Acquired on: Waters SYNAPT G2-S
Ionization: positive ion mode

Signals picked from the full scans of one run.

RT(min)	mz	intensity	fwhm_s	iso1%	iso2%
6.95	391.209	6.6e3	17	-	-
6.95	323.184	6.0e3	41	-	-
6.95	265.179	5.9e3	25	-	-
6.95	217.032	4.8e3	38	-	-
6.95	432.311	4.3e3	12	-	-
6.95	461.253	4.0e3	12	-	-
6.95	137.133	3.6e3	17	-	-
7.03	209.118	8.0e5	13	-	-
7.03	251.128	5.1e4	13	-	-
7.03	369.152	3.5e4	12	-	-
7.03	344.189	2.0e4	22	-	-
7.03	457.204	1.3e4	13	-	-
7.03	485.234	1.1e4	12	-	-
7.03	415.193	9.7e3	63	-	-
7.03	189.164	8.0e3	45	-	-
7.03	511.250	6.6e3	51	-	-
7.03	365.194	6.2e3	46	-	-
7.03	261.110	5.2e3	33	16	-
7.03	207.175	5.2e3	34	-	-
7.03	409.220	4.1e3	50	-	-
7.09	328.249	1.8e5	12	-	-
7.09	255.211	5.1e4	17	-	-
7.09	431.242	5.0e4	24	-	-
7.09	437.214	2.8e4	17	25	-
7.09	341.249	2.8e4	17	-	-
7.09	489.246	2.7e4	20	-	-
7.09	479.225	1.2e4	34	-	-
7.09	414.182	1.0e4	17	-	-
7.09	523.250	3.9e3	17	-	-
7.09	199.148	3.7e3	17	-	-
7.17	325.162	2.0e4	20	-	-
7.17	163.149	8.7e3	16	-	-
7.17	161.133	7.7e3	32	-	-
7.17	463.194	4.0e3	54	-	-
7.17	443.225	3.7e3	29	-	-
7.23	340.248	5.7e4	12	-	-
7.23	384.274	2.6e4	20	-	-
7.23	203.180	6.8e3	25	-	-
7.23	175.148	5.5e3	20	-	-
7.23	467.225	5.3e3	25	-	-
